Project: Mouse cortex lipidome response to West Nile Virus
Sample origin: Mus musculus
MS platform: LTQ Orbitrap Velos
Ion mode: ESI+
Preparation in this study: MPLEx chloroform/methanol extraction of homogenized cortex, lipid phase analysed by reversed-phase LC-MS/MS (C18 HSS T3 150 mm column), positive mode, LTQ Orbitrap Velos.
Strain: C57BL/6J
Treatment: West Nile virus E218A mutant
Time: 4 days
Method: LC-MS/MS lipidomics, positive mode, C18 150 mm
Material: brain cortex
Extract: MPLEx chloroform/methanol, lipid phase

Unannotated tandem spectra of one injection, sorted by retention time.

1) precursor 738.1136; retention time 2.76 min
mass|RelativeIntensity
290.0435|83.7
471.1676|100.0
552.4861|18.1
553.4179|42.9
594.9908|18.2
605.3458|22.3
637.8082|24.7
639.8983|22.5
692.3591|22.6
693.4845|81.4
719.3914|32.0
720.4785|94.6
721.5350|85.8
729.9313|44.8

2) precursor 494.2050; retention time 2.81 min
mass|RelativeIntensity
169.1939|3.3
190.1912|3.1
204.0871|3.5
256.0508|3.1
337.0216|13.8
393.0855|100.0
449.1470|43.2
476.5675|3.1

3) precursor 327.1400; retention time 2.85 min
mass|RelativeIntensity
133.1289|14.5
174.9653|9.8
177.1546|13.2
221.2277|5.2
239.2335|6.7
250.8940|100.0
265.2071|3.6
268.9496|26.6
282.1626|4.9
283.1836|4.0
295.1869|4.7
309.2765|33.2
310.3006|9.7
318.7002|4.7

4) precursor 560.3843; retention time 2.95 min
mass|RelativeIntensity
290.9831|18.7
292.0386|11.1
293.1513|3.5
486.3935|5.0
487.3880|6.7
497.3279|13.2
500.1520|3.6
515.2690|20.6
523.3793|3.5
528.3197|4.1
542.3214|38.3
543.2771|100.0
544.5609|5.6
551.6603|12.2

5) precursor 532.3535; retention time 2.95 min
mass|RelativeIntensity
319.1088|4.3
375.1711|100.0
431.2338|80.5
487.2962|29.7
532.3543|5.1

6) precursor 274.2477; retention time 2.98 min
mass|RelativeIntensity
139.0574|68.5
142.0697|100.0
184.1312|6.9
196.1116|27.5
201.0450|8.0
201.1586|5.6
221.1122|4.7
229.1079|6.0
257.1848|5.5

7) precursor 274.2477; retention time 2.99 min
mass|RelativeIntensity
144.0465|10.6
185.1787|15.6
201.1302|96.3
214.0923|31.3
229.1681|36.4
230.0107|22.1
256.1717|100.0
257.2815|86.6

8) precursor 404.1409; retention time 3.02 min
mass|RelativeIntensity
226.0398|13.1
232.1323|11.5
260.1866|11.2
268.1826|31.0
269.2859|12.4
307.2650|15.1
341.1729|37.5
344.1626|11.2
348.0476|14.8
359.1913|24.1
372.1872|11.6
385.4666|13.8
386.2653|100.0
387.2697|30.8

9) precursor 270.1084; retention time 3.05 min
mass|RelativeIntensity
136.0615|100.0
137.0649|30.1
138.0678|11.2
270.1086|46.3

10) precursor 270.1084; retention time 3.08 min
mass|RelativeIntensity
136.0033|100.0
136.9331|43.9
138.0018|26.2
252.1429|3.4

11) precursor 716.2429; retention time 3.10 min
mass|RelativeIntensity
268.0543|100.0
323.1168|4.6
504.9998|9.9
506.3336|5.5
563.2468|4.4
591.2903|4.4
617.2616|5.2
618.6060|5.9
643.4551|5.7
671.5054|6.3
697.5533|18.3
698.4971|53.1
699.5851|48.2
707.9349|50.7

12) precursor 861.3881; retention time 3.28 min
mass|RelativeIntensity
465.5548|22.8
593.2570|51.0
645.4625|26.2
676.1646|73.6
681.8854|30.9
713.3500|32.3
725.1575|44.9
730.3690|44.0
779.1117|25.4
801.3457|40.1
829.4681|23.0
830.6360|23.9
835.2732|33.0
843.1609|100.0

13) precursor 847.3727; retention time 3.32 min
mass|RelativeIntensity
603.1888|25.3
657.1404|52.7
671.4031|36.7
683.2245|77.0
684.2679|24.3
698.9888|44.0
713.9590|52.8
752.1976|39.9
765.1549|100.0
787.0813|52.8
809.1056|58.3
815.3130|94.3
830.0051|24.8
838.1965|41.7

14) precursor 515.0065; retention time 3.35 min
mass|RelativeIntensity
104.9921|39.5
120.9661|5.2
186.9949|100.0
202.9686|12.0
268.9979|49.5
284.9720|4.4

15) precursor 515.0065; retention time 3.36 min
mass|RelativeIntensity
350.9427|12.4
366.9018|7.8
417.0690|3.2
432.9718|100.0
471.0545|10.5

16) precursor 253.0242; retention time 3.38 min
mass|RelativeIntensity
95.0842|7.5
96.9691|5.1
100.0600|5.3
103.8618|5.2
104.9921|100.0
116.0987|5.5
146.9253|7.9
147.0911|13.1
181.0811|7.9
194.1137|11.4
213.0213|15.2
232.9098|5.5

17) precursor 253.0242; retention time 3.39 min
mass|RelativeIntensity
99.0501|5.6
104.9927|9.0
169.1296|5.5
170.9106|40.9
176.9041|9.6
179.1195|6.3
186.9570|18.0
193.0220|6.6
197.2021|11.3
207.0941|9.8
217.1584|23.5
220.9888|10.4
235.1892|100.0
236.0819|6.9

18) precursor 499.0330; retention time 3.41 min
mass|RelativeIntensity
210.0389|24.8
372.7776|29.1
374.1332|22.4
397.7140|41.0
413.9987|23.7
416.9124|29.5
438.9188|38.9
439.9057|26.4
454.9407|100.0
467.1276|85.6
467.9753|27.5
476.7264|50.9
480.3581|39.5
481.2448|80.2

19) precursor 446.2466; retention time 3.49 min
mass|RelativeIntensity
342.0534|5.3
383.1518|3.7
401.4258|3.9
402.3154|5.1
413.9998|3.8
426.1018|6.2
428.0522|16.2
429.0449|17.7
430.0184|100.0

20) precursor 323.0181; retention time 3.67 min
mass|RelativeIntensity
99.0093|7.6
101.1077|8.1
137.0113|10.2
209.0352|12.8
210.9755|43.3
212.9579|14.2
222.1575|6.9
235.0948|7.2
256.1888|6.3
277.3460|8.0
278.1113|7.4
291.1055|8.1
305.0476|100.0
305.8499|13.6

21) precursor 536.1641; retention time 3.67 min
mass|RelativeIntensity
149.0446|70.7
167.0553|20.2
221.0842|17.4
223.0630|9.7
225.0424|8.2
239.0952|7.0
281.0506|68.5
299.0612|100.0
326.9662|4.8
341.0168|8.2
344.9756|37.1
359.0277|12.9
415.0358|19.0

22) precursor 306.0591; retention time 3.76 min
mass|RelativeIntensity
174.0381|100.0
262.1372|4.8
288.0695|4.7

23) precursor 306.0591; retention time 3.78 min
mass|RelativeIntensity
169.0884|6.0
173.9156|57.8
174.9489|21.8
189.0245|4.6
193.1167|6.0
210.2493|5.5
214.1605|7.9
243.1794|9.5
261.0569|36.3
262.2361|6.5
274.1043|9.6
277.2604|5.5
288.1351|100.0
289.1759|37.1

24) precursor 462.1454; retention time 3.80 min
mass|RelativeIntensity
265.0871|3.8
291.1812|3.7
297.1448|3.3
330.0683|3.3
347.2213|3.1
416.3250|9.1
417.2892|12.3
443.2731|4.2
444.2200|22.7
445.2036|100.0

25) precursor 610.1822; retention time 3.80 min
mass|RelativeIntensity
149.0444|42.9
167.0551|13.8
184.0731|5.8
221.0837|49.6
225.0433|4.3
239.0942|31.0
281.0501|31.3
285.0087|100.0
299.0604|41.7
344.9731|11.9
355.0688|85.7
400.9850|22.8
415.0359|5.7
418.9947|15.8

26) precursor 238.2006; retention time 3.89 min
mass|RelativeIntensity
125.0149|35.4
128.1066|6.7
152.0254|7.3
163.0308|3.2
179.0617|42.9
189.0462|3.4
193.1423|4.4
207.0567|100.0
220.0880|94.9
220.1309|8.0
221.1275|5.1
221.1649|8.9

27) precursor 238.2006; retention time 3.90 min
mass|RelativeIntensity
146.0549|12.2
149.1898|4.6
156.1946|4.7
193.1287|63.7
195.9563|6.6
207.0126|4.5
220.0702|100.0
221.0476|15.8

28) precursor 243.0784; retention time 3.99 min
mass|RelativeIntensity
180.0604|3.9
197.0943|4.6
198.0845|7.3
208.0062|5.8
223.9692|22.3
225.0235|100.0
226.0051|20.3

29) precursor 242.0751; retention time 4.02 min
mass|RelativeIntensity
179.0109|3.6
196.9977|9.9
206.9814|9.1
223.0416|12.5
223.9941|100.0
225.0322|27.8

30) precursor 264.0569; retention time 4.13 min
mass|RelativeIntensity
123.0937|4.8
151.8948|5.9
162.1508|5.8
163.1176|8.6
163.8732|8.5
166.0750|7.2
178.1335|8.4
204.1626|14.6
219.1568|12.0
222.1531|10.1
229.0632|9.6
245.1469|4.4
246.0870|100.0
247.1225|21.0

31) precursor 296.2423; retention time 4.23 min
mass|RelativeIntensity
251.1433|100.0
261.1801|5.8
278.1815|19.4
279.1918|33.2

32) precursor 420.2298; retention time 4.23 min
mass|RelativeIntensity
166.0415|4.4
206.0719|2.3
207.0755|2.1
245.0833|3.3
249.0781|7.8
249.1148|8.1
250.1182|10.0
263.0966|3.3
263.1198|3.9
275.0941|2.2
384.1832|5.6
385.1676|13.8
402.1935|14.9
420.2308|100.0

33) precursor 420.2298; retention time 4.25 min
mass|RelativeIntensity
171.0216|3.5
244.9767|3.6
249.0565|17.5
250.0546|15.4
263.0760|23.0
276.1715|3.5
357.1599|7.7
361.9380|5.4
375.1974|6.7
384.1235|17.6
402.1523|100.0
403.2533|5.4

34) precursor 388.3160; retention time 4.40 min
mass|RelativeIntensity
221.1782|13.2
303.0822|5.5
312.3031|7.8
325.1805|11.7
330.3477|100.0
343.2059|20.7
352.2805|5.0
356.2148|3.4
370.3076|27.6
371.2800|13.3

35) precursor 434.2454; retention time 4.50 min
mass|RelativeIntensity
98.9840|4.3
210.9500|1.0
231.0674|2.3
245.0836|3.8
249.0783|6.3
249.1149|2.1
250.1186|2.8
263.0940|9.0
398.1984|10.5
399.1822|5.7
416.2089|33.3
434.2467|100.0

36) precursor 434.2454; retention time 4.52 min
mass|RelativeIntensity
245.0129|5.3
249.1332|4.2
250.1377|5.4
263.1594|27.1
321.9792|4.4
322.8919|5.5
323.8741|3.3
398.1681|20.3
416.2106|100.0
417.2838|5.2

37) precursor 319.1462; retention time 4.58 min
mass|RelativeIntensity
102.0509|5.4
185.1707|4.0
203.1990|2.8
209.0212|4.3
221.1985|7.4
247.0483|3.5
256.1837|4.4
259.2449|4.3
274.2120|3.8
283.2188|7.2
289.1067|6.5
301.0988|49.1
302.1628|17.3
319.1451|100.0

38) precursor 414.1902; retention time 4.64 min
mass|RelativeIntensity
255.1807|5.5
256.1031|3.0
269.1402|3.3
333.1645|4.2
337.2005|3.1
351.3671|5.9
356.2234|8.3
368.4327|3.1
369.2092|14.0
379.2434|3.5
396.1992|27.9
397.2106|100.0
405.7403|4.2

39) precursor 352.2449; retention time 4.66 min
mass|RelativeIntensity
113.0470|16.9
115.0794|12.1
208.1119|12.9
265.1332|74.4
265.9423|14.5
271.1465|27.3
276.1967|9.8
289.2329|49.8
307.2164|51.0
317.1926|40.4
320.2489|13.0
334.2354|100.0
335.2253|79.0
335.8764|11.1

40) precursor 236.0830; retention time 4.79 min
mass|RelativeIntensity
159.0215|100.0
190.1332|3.2
218.1353|5.7
219.1317|21.8

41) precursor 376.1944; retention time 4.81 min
mass|RelativeIntensity
172.0746|26.7
173.0764|13.0
213.1367|12.5
235.0274|100.0
271.2215|10.0
278.2503|9.0
294.1445|12.1
295.1609|29.1
313.2944|19.1
331.1850|18.0
331.8257|8.1
341.1800|9.3
358.1846|49.7
359.1641|26.3

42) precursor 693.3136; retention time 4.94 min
mass|RelativeIntensity
220.9878|100.0
307.1140|12.2
507.6724|9.3
578.6209|13.8
592.6823|10.7
603.7347|11.1
606.7790|10.4
608.3372|28.4
617.3743|16.5
630.6163|9.9
658.2341|10.6
675.5786|68.9
676.4853|47.5
684.3669|23.0

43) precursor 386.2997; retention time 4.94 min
mass|RelativeIntensity
123.8420|18.3
128.9534|29.4
144.9274|33.8
151.9575|16.4
164.9197|30.4
210.8357|20.6
344.3768|18.9
350.2290|100.0
368.3370|63.4
386.2960|32.7

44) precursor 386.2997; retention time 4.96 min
mass|RelativeIntensity
221.0283|10.5
255.2566|8.3
292.1743|13.0
310.1418|19.4
323.2336|41.0
326.3236|12.8
328.1476|39.8
340.2520|16.4
341.1992|64.5
348.2826|12.3
350.3322|33.7
354.3342|20.2
368.2323|100.0
369.1728|28.5

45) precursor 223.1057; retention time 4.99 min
mass|RelativeIntensity
147.0527|3.6
149.0398|3.5
177.0562|60.1
178.9730|7.1
180.9944|4.6
191.0742|6.6
195.1277|12.9
205.1035|100.0
206.1685|10.2
207.0145|20.8

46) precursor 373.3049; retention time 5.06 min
mass|RelativeIntensity
172.1170|12.0
186.9232|11.5
210.1429|14.7
233.0152|46.7
290.1378|37.1
291.0909|14.2
292.2586|22.4
310.1720|38.4
313.1254|14.5
328.2226|100.0
340.6564|12.2
355.1954|83.0
356.2180|71.9
357.1100|29.8

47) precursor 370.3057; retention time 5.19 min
mass|RelativeIntensity
91.9720|15.0
106.8598|15.1
128.9531|100.0
148.8568|12.8
150.8973|14.9
165.1344|12.3
221.1511|13.9
223.9495|13.8
224.0837|19.7
238.1615|13.7
259.1387|14.1
328.0801|78.4

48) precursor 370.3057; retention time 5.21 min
mass|RelativeIntensity
195.0173|11.5
209.1294|11.2
240.0317|15.0
307.1847|54.5
311.2045|13.0
314.6932|10.7
323.9163|11.7
325.2186|87.5
328.1429|11.4
328.9318|13.4
335.2618|20.6
338.2046|16.6
352.1898|100.0
353.2244|84.5

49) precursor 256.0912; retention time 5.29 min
mass|RelativeIntensity
111.0107|7.3
179.0361|8.1
206.9925|7.6
211.1257|3.1
219.9990|8.6
224.0768|13.3
225.0097|69.2
237.0585|25.4
238.0385|100.0
239.1273|24.8

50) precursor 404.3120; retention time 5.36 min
mass|RelativeIntensity
172.1192|9.8
185.0699|42.0
212.2163|5.8
228.1809|16.2
233.1244|11.9
247.0346|38.2
276.1988|66.8
294.2061|34.7
323.3127|7.5
341.1966|28.5
359.1682|55.0
360.1772|10.3
386.1941|100.0
387.2374|12.0

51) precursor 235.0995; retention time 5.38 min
mass|RelativeIntensity
133.1289|9.8
140.0058|28.4
152.0159|45.6
161.1842|4.7
170.0949|15.3
171.1547|10.3
175.1177|11.4
179.1552|7.3
189.1899|38.6
193.1722|6.9
206.0701|100.0
207.1935|14.7
217.1458|73.8
218.1837|17.9

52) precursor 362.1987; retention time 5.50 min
mass|RelativeIntensity
140.1053|4.9
157.1145|12.0
159.1490|5.4
206.0141|9.7
222.9074|6.0
232.1106|4.9
279.0422|92.2
299.1772|5.9
317.1633|6.2
344.3045|8.6
345.1280|98.8
362.1970|100.0

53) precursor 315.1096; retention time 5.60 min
mass|RelativeIntensity
170.9789|11.4
172.1269|13.2
177.1819|6.9
187.0421|9.0
202.1039|9.2
213.1935|7.1
241.0600|20.4
243.2043|100.0
251.1927|6.4
270.1655|16.5
279.0317|14.0
283.1740|6.5
296.2513|16.7
297.2331|91.5

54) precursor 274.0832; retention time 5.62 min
mass|RelativeIntensity
114.9510|4.8
184.2180|3.5
185.1122|4.1
216.1068|3.3
230.1139|11.3
239.1123|9.0
256.1575|16.6
257.1916|100.0

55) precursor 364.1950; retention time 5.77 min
mass|RelativeIntensity
163.2080|8.5
187.0950|12.4
207.9997|9.1
233.0244|7.8
234.2123|7.9
247.0892|16.0
248.1506|31.8
249.1250|19.2
281.0782|61.5
301.1231|14.3
319.1905|9.3
319.9285|10.3
346.1426|44.5
347.2207|100.0

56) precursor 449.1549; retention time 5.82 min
mass|RelativeIntensity
223.0875|4.5
225.9705|5.7
233.1205|7.0
235.0143|4.5
349.3124|4.8
386.3165|6.7
390.2979|5.2
391.2547|26.5
393.1314|66.7
413.2413|16.7
430.3001|4.5
431.1749|100.0
432.3057|26.8
433.3354|4.9

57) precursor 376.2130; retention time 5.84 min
mass|RelativeIntensity
171.1165|8.6
173.1608|6.4
206.0462|10.0
237.2717|3.3
249.0966|34.5
293.1451|97.5
358.1998|3.7
359.2103|100.0
376.2175|77.3

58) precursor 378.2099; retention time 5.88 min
mass|RelativeIntensity
154.1659|3.3
171.1555|9.8
173.1286|6.9
208.0207|10.5
221.0705|5.1
237.2011|3.2
249.0802|8.7
251.0942|19.7
293.1358|7.4
294.1396|18.0
295.1388|85.3
360.2241|38.3
361.1901|100.0
378.2104|72.0

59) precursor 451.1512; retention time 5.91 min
mass|RelativeIntensity
224.0176|4.3
249.1400|3.5
366.1241|3.0
387.2278|3.9
388.2310|8.4
393.1592|12.8
394.1543|3.5
395.1134|8.5
397.6874|5.4
415.2473|8.9
419.1770|7.4
432.2174|4.4
433.2251|100.0
434.2196|6.9

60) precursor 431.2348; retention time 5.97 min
mass|RelativeIntensity
208.9001|10.6
210.9540|4.0
221.0951|10.8
318.9450|50.0
320.1787|5.0
320.9064|100.0
343.1161|4.5
413.2253|10.9

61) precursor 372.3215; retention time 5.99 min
mass|RelativeIntensity
129.1100|18.8
147.0000|15.8
221.1435|23.4
242.1956|17.8
259.1687|27.2
260.2418|56.6
295.3624|14.1
296.3140|45.7
309.2531|29.3
314.2104|13.3
327.0884|70.2
354.3093|48.1
355.2303|33.6
356.1565|100.0

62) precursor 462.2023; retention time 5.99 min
mass|RelativeIntensity
97.0269|30.7
113.0590|29.8
128.9531|100.0
136.1776|26.6
207.9710|29.5
224.0809|32.2
268.1148|26.8
273.8431|26.0
313.1467|27.1
329.2719|31.3
342.0833|27.4
346.7386|27.2
386.3182|30.6
404.1882|54.7

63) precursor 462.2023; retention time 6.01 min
mass|RelativeIntensity
224.1555|22.3
239.1295|6.4
269.1908|5.9
379.1341|8.5
385.2547|6.1
399.2618|20.5
404.2528|69.3
406.3224|6.9
417.0264|9.8
418.2231|28.4
426.3125|11.6
427.4810|9.3
444.2203|77.5
445.1329|100.0

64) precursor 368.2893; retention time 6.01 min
mass|RelativeIntensity
100.0855|10.2
101.0594|14.7
108.9351|10.1
122.9308|9.5
128.9536|22.0
194.1149|100.0
207.0553|11.2
210.1094|18.0
224.1251|62.9
254.1354|20.5
316.2346|11.7
327.0740|24.2
334.2483|10.2
350.2272|25.7

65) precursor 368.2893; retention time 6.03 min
mass|RelativeIntensity
166.0370|6.4
193.9840|22.7
224.1508|33.0
240.1096|6.6
254.2055|14.0
268.2276|18.0
292.1439|6.7
310.1990|16.9
323.2417|32.3
326.9294|7.2
333.2805|6.7
336.1804|4.9
350.2385|52.1
351.2582|100.0

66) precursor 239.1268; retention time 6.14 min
mass|RelativeIntensity
117.0592|3.9
133.0718|8.2
163.0518|40.9
183.1566|3.9
203.2254|3.6
208.0419|12.6
221.1500|100.0
222.1321|9.9

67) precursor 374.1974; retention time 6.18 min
mass|RelativeIntensity
171.1835|8.9
171.8522|4.3
204.0626|8.2
221.0608|28.3
222.1263|4.8
225.0707|4.0
233.2219|8.0
247.2026|3.9
256.2353|8.0
304.0428|4.0
340.2350|9.3
342.2081|3.9
356.2261|43.1
357.1682|100.0

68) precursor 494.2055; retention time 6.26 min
mass|RelativeIntensity
126.1326|6.1
149.9745|6.4
162.9079|6.4
164.0363|13.8
224.9891|19.6
281.2242|6.1
290.2805|6.3
337.0237|50.0
393.0853|100.0
397.4648|6.0
420.8919|6.2
464.0972|6.5
469.4960|6.1
484.8041|6.4

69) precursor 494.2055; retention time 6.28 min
mass|RelativeIntensity
238.0718|24.9
338.2947|3.1
358.1561|9.5
431.3383|6.5
433.8401|7.1
436.4733|4.6
448.3060|8.9
449.2319|100.0
459.3284|4.0
461.2404|3.9
462.3215|10.3
475.4699|9.4
476.3266|22.2

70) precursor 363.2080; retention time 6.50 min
mass|RelativeIntensity
149.0348|23.8
223.0180|4.0
235.2887|4.1
247.0506|100.0
263.2738|3.6
265.2040|20.7
303.2765|4.5
316.2500|11.3
327.1441|9.2
331.2247|4.7
333.2482|6.1
335.1777|17.8
345.2424|34.1
346.2062|10.5

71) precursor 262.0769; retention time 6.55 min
mass|RelativeIntensity
178.0204|22.3
196.0309|2.7
244.1684|0.8
262.0775|100.0

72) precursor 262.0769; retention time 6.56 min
mass|RelativeIntensity
154.1371|3.1
163.1140|3.8
173.0360|3.1
177.0414|3.5
178.0572|100.0
178.8403|3.6
202.1462|5.1
233.2286|3.7
243.1449|11.0
244.1140|25.0
245.1631|15.9

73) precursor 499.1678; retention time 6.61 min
mass|RelativeIntensity
260.0157|96.8
261.1289|5.9
262.0068|100.0
363.1640|3.5
454.2733|3.0
463.3981|5.0
481.2685|12.0
482.3167|5.0

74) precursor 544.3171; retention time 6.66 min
mass|RelativeIntensity
220.9974|16.5
374.2328|14.2
427.3833|7.2
454.3893|4.0
526.1274|13.5
527.3414|100.0

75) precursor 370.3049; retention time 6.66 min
mass|RelativeIntensity
97.1041|4.7
128.9530|10.6
156.1028|4.5
184.1491|4.9
195.0345|9.4
220.0834|6.9
238.0954|8.1
268.8259|5.6
328.0806|34.3
334.2343|100.0

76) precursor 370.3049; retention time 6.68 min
mass|RelativeIntensity
241.1058|7.6
249.1496|11.9
265.0603|9.0
266.1789|11.4
294.3593|49.5
307.2562|18.2
312.3029|21.3
325.1734|40.0
328.0649|24.9
334.2388|100.0
335.0741|6.8
342.3321|9.4
352.1830|37.8
353.2710|46.7

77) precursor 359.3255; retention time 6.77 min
mass|RelativeIntensity
185.0210|50.3
193.0479|6.2
210.0948|59.0
211.1535|8.0
278.1850|31.7
293.2350|14.6
294.2344|43.3
295.1555|6.9
296.2594|100.0
311.1842|14.7
312.1516|10.1
314.1559|7.4
341.1781|82.4
342.1606|50.5

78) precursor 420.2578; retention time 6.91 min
mass|RelativeIntensity
127.1053|3.2
215.0360|96.1
248.9859|15.5
267.2130|4.1
275.2247|3.1
276.1684|5.7
343.0480|9.8
357.2621|16.7
375.1758|100.0
388.2446|4.5
402.1923|72.6
403.1603|12.9
411.8139|8.9

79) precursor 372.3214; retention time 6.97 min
mass|RelativeIntensity
129.0120|11.0
147.0591|9.9
148.0510|7.8
242.2176|10.2
259.2141|24.7
260.1559|36.7
296.2994|7.6
309.2178|41.8
314.1219|8.0
327.0369|100.0
334.2745|15.5
354.2348|23.1
355.3392|29.4
356.1384|56.6

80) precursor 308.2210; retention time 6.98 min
mass|RelativeIntensity
99.0802|4.3
137.0956|3.2
170.1170|3.9
175.1112|7.6
179.1061|6.3
189.1270|3.7
193.1217|18.7
207.1375|9.6
245.1894|12.3
263.2002|5.0
273.1842|23.2
290.2105|12.8
291.1946|81.8
308.2195|100.0

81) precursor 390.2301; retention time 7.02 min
mass|RelativeIntensity
168.1658|5.0
185.1212|7.8
187.1933|5.2
206.1748|7.8
251.2230|3.0
260.2406|10.3
263.2486|8.8
307.1390|58.1
345.3850|8.2
356.2685|3.1
372.2538|42.2
373.2181|100.0

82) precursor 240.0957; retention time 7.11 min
mass|RelativeIntensity
181.0318|3.6
208.0456|3.1
208.9880|32.2
221.0201|19.3
222.0268|100.0
223.0290|6.8

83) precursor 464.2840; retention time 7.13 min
mass|RelativeIntensity
97.0726|10.9
99.1124|9.6
112.9888|22.3
157.0322|16.6
171.1829|10.9
334.2784|19.6
401.2378|18.6
404.3042|14.3
406.3132|15.3
419.2820|48.5
428.0703|10.3
432.2299|18.0
446.1706|98.7
447.2986|100.0

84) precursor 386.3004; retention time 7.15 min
mass|RelativeIntensity
98.0849|6.0
259.1218|9.0
276.2086|100.0
293.2248|8.3
294.2934|54.9
295.2606|6.5
305.3010|7.8
313.2305|7.8
323.2875|88.6
339.3812|15.3
341.3088|84.3
350.1298|13.8
368.2770|67.0
369.3055|31.2

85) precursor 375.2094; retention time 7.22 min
mass|RelativeIntensity
171.1228|4.1
202.1991|4.9
215.1418|2.1
221.0076|6.5
233.0851|7.0
277.2443|2.5
278.2863|2.9
294.2469|2.2
312.2850|5.8
330.3209|50.8
339.2053|3.1
357.2047|36.1
358.1900|5.6
375.2059|100.0

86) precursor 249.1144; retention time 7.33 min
mass|RelativeIntensity
133.1320|9.5
145.1639|8.8
161.1393|13.1
163.1701|8.3
167.1415|10.2
176.1070|9.8
189.1634|11.7
191.1336|12.3
193.1562|19.5
203.1557|14.3
220.0714|12.0
221.2795|18.3
231.2050|100.0
232.1393|12.8

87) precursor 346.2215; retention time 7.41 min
mass|RelativeIntensity
112.9999|75.0
135.0674|3.8
200.2049|11.4
264.1880|5.4
292.2969|10.7
301.1488|100.0
328.2787|12.8
329.2804|5.5

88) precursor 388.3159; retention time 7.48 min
mass|RelativeIntensity
163.0723|18.3
168.2055|3.5
184.0982|4.6
210.1938|4.9
278.3055|56.1
294.3097|7.6
296.2346|78.9
325.2723|18.8
326.1922|3.1
343.1654|100.0
352.3799|6.7
370.3138|16.6
371.2959|11.6

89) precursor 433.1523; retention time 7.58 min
mass|RelativeIntensity
208.9590|7.5
210.9275|8.7
215.1152|7.7
223.0548|7.4
244.9296|11.2
279.0657|25.0
319.0011|13.0
320.9094|100.0
322.8468|57.7
335.1321|7.9
377.0795|76.0
388.0897|3.8
415.1854|22.6
416.3101|5.4

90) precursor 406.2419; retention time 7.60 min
mass|RelativeIntensity
99.0670|3.2
187.0543|4.8
265.0661|15.0
276.1430|35.7
323.2522|8.3
343.2188|100.0
360.3221|3.1
361.2227|76.6
362.0526|4.0
370.2469|3.7
374.2418|3.8
387.4124|3.7
388.2900|48.2
389.2238|34.3

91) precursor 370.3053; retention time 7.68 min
mass|RelativeIntensity
284.9598|6.9
293.3157|4.9
294.3351|20.8
307.0296|10.7
312.0868|23.1
317.1362|6.6
325.1794|90.0
325.9990|8.9
327.1953|6.6
328.1724|11.2
334.2240|100.0
352.2316|29.3
353.3249|24.2
370.3078|27.0
